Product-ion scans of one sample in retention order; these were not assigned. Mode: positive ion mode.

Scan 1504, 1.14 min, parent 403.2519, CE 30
52.2561 (100), 56.3034 (86), 59.5369 (93), 72.2691 (81), 72.6920 (76), 101.5320 (82), 143.3122 (78), 234.0814 (80)

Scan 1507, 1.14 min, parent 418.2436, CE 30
119.0853 (100), 120.0887 (93), 121.0920 (28), 122.0960 (4), 136.0840 (3)

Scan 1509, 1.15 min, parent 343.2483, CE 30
55.1235 (82), 56.6786 (90), 139.4065 (100)

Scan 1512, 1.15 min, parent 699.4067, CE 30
119.0846 (21), 120.0883 (18), 123.1171 (25), 142.9587 (20), 184.0736 (100), 202.1077 (25), 216.1233 (67), 284.1856 (37), 298.2020 (31), 437.1920 (36), 485.2889 (23), 499.3004 (36), 599.3084 (27)

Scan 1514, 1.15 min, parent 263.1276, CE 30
79.1248 (78), 123.0808 (84), 206.0625 (100)

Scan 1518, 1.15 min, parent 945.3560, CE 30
151.8333 (16), 184.0733 (100), 205.1833 (17), 471.1333 (30), 751.2663 (21), 774.2502 (23)

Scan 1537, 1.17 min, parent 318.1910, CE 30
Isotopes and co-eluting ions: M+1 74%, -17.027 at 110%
70.8860 (46), 97.0649 (81), 102.9628 (43), 113.0589 (100), 145.8472 (44), 157.0863 (47), 167.1067 (43)

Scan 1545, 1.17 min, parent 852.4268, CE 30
437.1932 (100), 438.1966 (88), 439.1992 (4)

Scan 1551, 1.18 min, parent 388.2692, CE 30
52.0196 (22), 88.1122 (38), 331.1288 (34), 332.1343 (100), 360.2003 (17)

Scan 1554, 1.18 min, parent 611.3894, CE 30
108.0575 (89), 129.1192 (96), 137.1198 (86), 152.8567 (100), 196.1115 (85), 522.5963 (89)

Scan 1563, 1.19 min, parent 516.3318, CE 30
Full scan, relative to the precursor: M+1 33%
102.1275 (100), 103.1308 (3)

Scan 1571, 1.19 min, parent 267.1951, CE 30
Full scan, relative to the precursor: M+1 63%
57.6768 (49), 59.6105 (50), 71.6500 (55), 79.4107 (48), 111.9261 (44), 192.1751 (100), 243.9618 (44)

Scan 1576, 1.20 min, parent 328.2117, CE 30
120.0257 (65), 123.1163 (100), 281.9892 (66), 293.2491 (59), 328.2134 (86)

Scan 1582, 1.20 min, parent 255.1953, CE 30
62.0917 (66), 83.0856 (56), 95.0850 (53), 108.9908 (63), 123.1162 (100), 139.1120 (61), 141.1275 (54), 237.1841 (96), 255.1965 (69)

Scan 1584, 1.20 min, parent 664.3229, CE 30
81.0700 (51), 127.0517 (23), 170.0551 (43), 184.0734 (100), 309.7160 (23), 338.8295 (24), 448.5216 (28), 495.2652 (25), 564.1920 (25), 608.3941 (25)

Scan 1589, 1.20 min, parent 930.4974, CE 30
184.0732 (100), 266.7143 (7), 453.1700 (8), 516.1515 (18), 543.9753 (8)

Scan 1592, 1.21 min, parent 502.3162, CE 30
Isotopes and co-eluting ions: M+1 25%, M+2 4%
88.1119 (100)

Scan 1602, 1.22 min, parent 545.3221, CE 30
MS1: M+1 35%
119.0847 (2), 131.1177 (100), 204.1260 (2)

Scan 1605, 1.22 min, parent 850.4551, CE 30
119.0853 (2), 437.1933 (100)

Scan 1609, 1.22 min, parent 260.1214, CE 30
54.2349 (21), 57.5827 (19), 78.1499 (22), 110.9698 (19), 115.5589 (20), 205.0586 (100)

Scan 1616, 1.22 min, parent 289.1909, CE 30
78.0752 (30), 219.1379 (100), 289.1866 (54)

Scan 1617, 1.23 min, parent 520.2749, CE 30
75.8055 (27), 106.0862 (100), 113.6818 (30), 119.3605 (32), 220.5763 (33), 438.1942 (55)

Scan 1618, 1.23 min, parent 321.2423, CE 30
57.1077 (52), 66.1709 (52), 79.7198 (50), 135.0809 (95), 220.6741 (60), 321.2455 (100)

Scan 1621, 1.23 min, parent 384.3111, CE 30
53.0068 (34), 88.1121 (56), 102.0911 (58), 102.1275 (32), 119.0855 (35), 373.1478 (30), 384.3134 (100)

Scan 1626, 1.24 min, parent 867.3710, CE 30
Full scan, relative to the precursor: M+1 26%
184.0731 (15), 437.1936 (16), 453.1672 (100), 454.1710 (7)

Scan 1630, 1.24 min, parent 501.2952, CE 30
87.0915 (21), 88.1119 (100)

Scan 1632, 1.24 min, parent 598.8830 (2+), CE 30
125.2500 (17), 134.6568 (19), 184.1703 (71), 216.1237 (34), 298.2014 (28), 332.8629 (18), 447.7919 (49), 448.2862 (24), 467.3480 (22), 598.8857 (100), 955.4719 (18), 1012.5871 (43), 1013.6129 (24)

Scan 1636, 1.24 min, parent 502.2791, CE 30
88.1120 (100)

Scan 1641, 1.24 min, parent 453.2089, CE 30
91.9570 (49), 283.1140 (100), 353.2006 (56)

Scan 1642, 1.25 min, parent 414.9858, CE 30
119.0854 (100), 135.0802 (2)

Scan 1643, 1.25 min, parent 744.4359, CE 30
122.8837 (19), 123.1168 (19), 123.9065 (14), 184.0732 (100), 209.0605 (55), 216.1241 (50), 246.1337 (19), 328.2166 (23), 437.1979 (26), 438.2022 (34), 727.7294 (18), 744.4365 (54)

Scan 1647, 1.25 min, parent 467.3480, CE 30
58.2984 (52), 88.1119 (67), 102.7983 (52), 385.2702 (69), 386.2738 (100)

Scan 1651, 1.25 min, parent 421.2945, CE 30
69.6079 (51), 84.4309 (62), 140.4372 (54), 148.7225 (53), 376.2596 (100)

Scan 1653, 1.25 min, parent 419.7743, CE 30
59.0602 (26), 69.0698 (53), 119.0857 (96), 120.0889 (95), 121.0922 (29), 123.1169 (27), 236.1026 (100), 396.8755 (26)

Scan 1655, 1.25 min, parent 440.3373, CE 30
54.9053 (64), 88.1119 (82), 119.0845 (100), 184.0747 (65), 228.8398 (59)

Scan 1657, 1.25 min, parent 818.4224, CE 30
113.0600 (69), 119.0855 (94), 184.0733 (100), 466.3638 (26)

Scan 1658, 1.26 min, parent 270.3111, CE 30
100.9748 (100)

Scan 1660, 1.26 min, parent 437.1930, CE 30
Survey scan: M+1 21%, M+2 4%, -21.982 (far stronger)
303.1201 (1), 437.1930 (100)

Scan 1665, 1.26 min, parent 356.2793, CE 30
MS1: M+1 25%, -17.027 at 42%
60.0806 (27), 85.0284 (75), 88.1120 (37), 125.0962 (15), 157.0491 (22), 216.1234 (19), 247.1078 (14), 356.2814 (100)

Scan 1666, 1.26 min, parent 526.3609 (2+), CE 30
123.1163 (13), 184.1696 (5), 202.1072 (11), 284.1847 (8), 302.1961 (6), 334.7285 (7), 375.7663 (16), 376.2686 (6), 385.2681 (7), 485.2871 (10), 526.3602 (100), 585.3756 (7), 868.5507 (38), 869.5558 (17)

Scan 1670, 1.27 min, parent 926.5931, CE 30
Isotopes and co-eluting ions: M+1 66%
127.0316 (8), 184.0733 (66), 184.1693 (36), 216.1235 (12), 246.9674 (7), 260.1495 (20), 298.2036 (15), 429.2918 (8), 487.9401 (7), 543.3328 (10), 826.5143 (9), 926.5922 (100)

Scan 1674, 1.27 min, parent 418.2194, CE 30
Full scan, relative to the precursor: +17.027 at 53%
58.0193 (30), 96.9184 (33), 119.0854 (93), 120.0888 (100), 236.1032 (64)

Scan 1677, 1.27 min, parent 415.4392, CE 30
119.0854 (100), 120.0887 (6), 135.0802 (2)

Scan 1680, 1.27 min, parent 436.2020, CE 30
100.9089 (100), 245.1655 (86), 246.2823 (88), 254.3218 (87)

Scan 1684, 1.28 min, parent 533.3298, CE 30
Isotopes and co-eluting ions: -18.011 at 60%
118.1222 (100), 119.0847 (14), 119.1254 (20), 198.0495 (12), 208.1685 (12)

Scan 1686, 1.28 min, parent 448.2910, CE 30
88.1121 (52), 113.0598 (54), 133.0647 (100), 247.2977 (15)

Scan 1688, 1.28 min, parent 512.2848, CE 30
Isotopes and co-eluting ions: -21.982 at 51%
66.9340 (79), 89.0594 (99), 133.0861 (100), 192.0975 (95), 443.4059 (87)

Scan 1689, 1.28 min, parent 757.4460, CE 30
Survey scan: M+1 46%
123.1169 (36), 139.1840 (15), 151.9331 (15), 184.0723 (92), 216.1237 (65), 217.0973 (16), 217.1269 (24), 260.1488 (100), 261.1529 (50), 286.1285 (14), 298.2038 (27), 299.2035 (17), 313.7469 (15), 544.3345 (17)

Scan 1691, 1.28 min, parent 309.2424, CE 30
58.9530 (61), 109.1014 (100), 113.9238 (61), 121.1010 (62), 125.0965 (70), 291.2357 (75), 291.2807 (57)

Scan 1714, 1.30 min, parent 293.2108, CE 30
73.0057 (50), 109.1006 (88), 121.1011 (68), 123.0808 (52), 123.1164 (74), 238.7836 (55), 293.2126 (100)

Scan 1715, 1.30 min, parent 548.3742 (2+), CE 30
123.1168 (16), 146.1177 (17), 173.9046 (7), 184.0600 (7), 184.1711 (12), 301.8277 (7), 356.7394 (19), 397.7813 (25), 428.6811 (8), 498.3328 (9), 548.3755 (100), 912.5755 (23), 913.5890 (17), 940.4689 (8)

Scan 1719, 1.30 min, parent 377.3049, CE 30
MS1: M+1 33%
99.0440 (100), 113.0604 (88), 121.1007 (86), 123.0800 (85), 377.3102 (98)

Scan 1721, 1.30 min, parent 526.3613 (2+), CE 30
123.1164 (41), 184.1694 (18), 202.1086 (33), 284.1855 (20), 334.7270 (17), 335.2286 (18), 375.7664 (26), 376.2673 (40), 385.2697 (25), 526.3627 (17), 527.8646 (19), 868.5421 (32), 869.5553 (100), 870.5565 (29)

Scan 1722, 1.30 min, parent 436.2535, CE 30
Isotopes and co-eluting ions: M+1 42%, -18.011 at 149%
88.1113 (77), 99.0436 (79), 113.0607 (79), 289.9780 (77), 301.1571 (67), 303.1199 (91), 323.6707 (71), 342.6693 (67), 403.2250 (100)

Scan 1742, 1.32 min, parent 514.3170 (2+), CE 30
119.0863 (30), 123.1168 (54), 159.0658 (18), 184.0744 (38), 202.1087 (29), 216.1229 (100), 334.7290 (30), 346.1487 (20), 360.1685 (21), 406.7488 (36), 407.2527 (30), 407.7506 (19), 729.4119 (33), 730.4261 (27)

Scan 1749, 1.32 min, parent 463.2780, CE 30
88.1115 (69), 119.0855 (100), 120.0892 (98), 122.0954 (51), 123.1171 (52), 216.1232 (72), 413.7539 (83)

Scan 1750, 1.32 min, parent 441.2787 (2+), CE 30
102.0910 (32), 119.0858 (100), 123.1168 (39), 123.9367 (21), 221.5118 (21), 234.1777 (52), 763.4789 (29), 764.4844 (23)

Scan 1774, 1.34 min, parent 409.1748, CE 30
63.2260 (5), 81.2423 (4), 102.4145 (6), 104.7719 (4), 206.9411 (5), 409.1740 (100)

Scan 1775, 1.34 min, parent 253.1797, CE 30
68.9904 (58), 95.0852 (100), 109.1017 (79), 115.0751 (80), 232.7845 (62), 242.1544 (62), 253.1813 (79)

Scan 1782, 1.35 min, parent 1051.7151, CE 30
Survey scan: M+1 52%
116.8583 (5), 123.1168 (6), 166.1597 (5), 202.1068 (7), 209.0603 (4), 266.0848 (4), 385.2703 (18), 467.3496 (12), 647.6277 (3), 668.4524 (12), 750.5311 (7), 751.5329 (4), 868.5565 (10), 1051.7156 (100)

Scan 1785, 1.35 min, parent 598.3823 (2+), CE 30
160.1824 (9), 184.1700 (21), 202.1075 (20), 312.4901 (11), 397.7433 (11), 406.7506 (9), 447.7906 (24), 448.2902 (14), 548.3372 (22), 548.8406 (10), 598.3820 (100), 729.4302 (11), 963.5772 (9), 1012.6007 (25)

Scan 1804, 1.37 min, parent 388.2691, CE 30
63.9162 (3), 84.0809 (3), 88.1120 (14), 132.9705 (3), 175.0156 (7), 176.0183 (3), 181.0472 (3), 184.1692 (100), 275.0651 (5), 288.1530 (4), 290.7045 (4), 311.1606 (3), 331.1299 (8), 332.1346 (44)

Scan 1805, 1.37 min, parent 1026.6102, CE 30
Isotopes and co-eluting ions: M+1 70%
123.1176 (9), 166.1599 (13), 184.1694 (26), 202.1072 (12), 216.1225 (28), 285.1804 (7), 298.2009 (12), 360.1656 (16), 385.2690 (14), 499.3028 (9), 529.3127 (7), 643.3348 (13), 812.4886 (10), 1026.6110 (100)

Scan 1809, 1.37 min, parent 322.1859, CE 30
52.9581 (80), 131.0846 (95), 159.0801 (100)

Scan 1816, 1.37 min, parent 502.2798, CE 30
55.9128 (3), 88.1119 (100), 119.0852 (36), 225.1134 (4)

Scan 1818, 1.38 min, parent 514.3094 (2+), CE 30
123.1170 (93), 159.0654 (29), 202.1083 (40), 216.1223 (90), 284.1851 (31), 306.1990 (30), 334.7285 (50), 360.1653 (64), 406.7503 (52), 407.2506 (39), 514.3116 (100), 585.3721 (31), 729.4182 (28), 843.4583 (30)

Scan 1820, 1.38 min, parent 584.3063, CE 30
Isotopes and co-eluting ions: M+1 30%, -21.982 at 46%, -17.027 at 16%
152.3655 (99), 278.2799 (92), 554.1973 (100)

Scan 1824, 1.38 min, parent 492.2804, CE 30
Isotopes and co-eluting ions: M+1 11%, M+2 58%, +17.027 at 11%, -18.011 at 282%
88.1117 (68), 96.9691 (54), 101.0594 (77), 117.1172 (57), 187.8437 (56), 363.1730 (100), 490.4898 (53)

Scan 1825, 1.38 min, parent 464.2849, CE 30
59.0599 (62), 88.1119 (75), 97.0646 (53), 102.1282 (56), 123.0799 (64), 184.1331 (87), 216.1232 (100), 306.6983 (88), 334.7310 (62)

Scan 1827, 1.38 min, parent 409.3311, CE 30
97.0643 (61), 109.1013 (100), 184.0747 (53), 391.3240 (66), 401.4678 (56)

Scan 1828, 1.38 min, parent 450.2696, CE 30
88.1121 (100), 101.0600 (29), 119.0853 (65), 123.0799 (31)

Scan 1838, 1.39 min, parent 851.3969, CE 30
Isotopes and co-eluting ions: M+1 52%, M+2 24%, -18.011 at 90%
125.9928 (10), 184.0739 (34), 285.7103 (7), 437.1927 (100), 438.1960 (9)

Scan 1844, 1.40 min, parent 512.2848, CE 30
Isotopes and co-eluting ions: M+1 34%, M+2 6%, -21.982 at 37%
66.1663 (62), 75.6265 (65), 78.5938 (56), 88.1121 (77), 89.0591 (100), 146.7545 (67), 286.4330 (73), 405.4099 (63)

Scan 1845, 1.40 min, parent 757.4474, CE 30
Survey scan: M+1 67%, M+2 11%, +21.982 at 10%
123.1169 (11), 159.0657 (16), 184.0731 (33), 216.1231 (100), 298.2023 (22), 342.2298 (10), 499.3027 (7), 541.9218 (8), 757.4513 (46)

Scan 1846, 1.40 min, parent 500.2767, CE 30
62.3410 (17), 88.1118 (30), 146.7269 (12), 277.2324 (13), 328.2646 (100), 380.6459 (14)

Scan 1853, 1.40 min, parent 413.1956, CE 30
67.1997 (24), 75.7897 (24), 88.1120 (44), 108.0593 (24), 111.2126 (24), 133.0651 (100)

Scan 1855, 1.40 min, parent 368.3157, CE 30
88.1120 (28), 93.8783 (31), 172.8980 (28), 181.0847 (35), 350.3078 (81), 363.8688 (33), 368.3175 (100)

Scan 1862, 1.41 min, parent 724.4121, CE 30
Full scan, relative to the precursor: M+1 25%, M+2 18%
115.8413 (13), 123.1174 (17), 156.1969 (14), 184.0732 (100), 210.1400 (12), 298.2008 (57), 437.1963 (16), 488.7584 (12), 510.2931 (45), 724.4097 (39)

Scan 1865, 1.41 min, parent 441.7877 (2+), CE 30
102.0911 (100), 123.1165 (44), 202.1072 (26), 216.1229 (70), 234.1770 (17), 284.1853 (18), 334.7275 (73), 335.2290 (27), 441.7880 (83), 485.2846 (16), 585.3741 (28), 586.3754 (7), 699.4056 (34), 700.4062 (12)

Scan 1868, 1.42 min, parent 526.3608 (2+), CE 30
123.1165 (14), 184.1694 (14), 202.1073 (7), 334.7285 (11), 375.7666 (27), 376.2686 (12), 385.2701 (6), 476.3182 (12), 476.8187 (6), 526.3611 (100), 567.3653 (6), 585.3737 (8), 868.5519 (28), 869.5530 (13)

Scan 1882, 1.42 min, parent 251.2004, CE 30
109.1008 (35), 123.0806 (33), 151.1126 (100), 251.2018 (81)

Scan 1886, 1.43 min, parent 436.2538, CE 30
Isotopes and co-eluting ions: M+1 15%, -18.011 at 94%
65.9947 (74), 88.1121 (83), 107.0867 (73), 123.0801 (71), 169.0899 (68), 238.8833 (79), 340.7115 (73), 390.1902 (100)

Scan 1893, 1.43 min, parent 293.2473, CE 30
211.0311 (75), 240.2598 (81), 251.1661 (82), 293.2488 (100)

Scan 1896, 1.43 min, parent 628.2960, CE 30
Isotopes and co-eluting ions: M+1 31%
75.9499 (9), 81.0699 (13), 133.0862 (15), 150.1014 (11), 184.0734 (11), 225.1114 (100)

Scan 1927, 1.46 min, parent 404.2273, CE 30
88.1121 (100), 99.0436 (69), 102.8818 (42), 191.9871 (42), 269.1652 (41)

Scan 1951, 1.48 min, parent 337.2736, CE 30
66.8801 (65), 109.1013 (83), 113.0472 (65), 123.1164 (100)

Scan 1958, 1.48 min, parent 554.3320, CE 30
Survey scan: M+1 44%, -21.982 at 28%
88.1118 (100), 88.5399 (6), 108.7934 (6), 124.4521 (7), 138.6017 (6), 519.6021 (7)

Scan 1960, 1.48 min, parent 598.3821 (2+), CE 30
125.2531 (12), 184.1698 (20), 296.8702 (14), 347.6624 (13), 447.7874 (13), 528.3262 (19), 548.3364 (30), 548.8400 (22), 598.3813 (100), 881.2939 (15)

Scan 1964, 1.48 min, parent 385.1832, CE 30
59.0605 (100), 84.0309 (60), 102.0916 (89), 114.9993 (67), 149.1320 (62), 171.0446 (73), 219.8320 (67)

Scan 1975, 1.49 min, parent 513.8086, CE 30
62.9472 (15), 123.1167 (49), 190.8514 (17), 202.1056 (19), 216.1228 (100), 284.1841 (19), 306.1989 (18), 346.1481 (22), 356.7061 (22), 357.2046 (18), 406.7461 (39), 463.7663 (25), 513.8099 (33)

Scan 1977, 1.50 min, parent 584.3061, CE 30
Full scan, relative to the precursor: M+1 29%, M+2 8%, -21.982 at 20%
169.1973 (90), 172.5438 (80), 334.4330 (100), 351.3200 (88), 421.8868 (78)

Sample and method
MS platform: Thermo Orbitrap ID-X Tribrid
Run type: pooled QC
Method: positive mode lipidomics, C18
Run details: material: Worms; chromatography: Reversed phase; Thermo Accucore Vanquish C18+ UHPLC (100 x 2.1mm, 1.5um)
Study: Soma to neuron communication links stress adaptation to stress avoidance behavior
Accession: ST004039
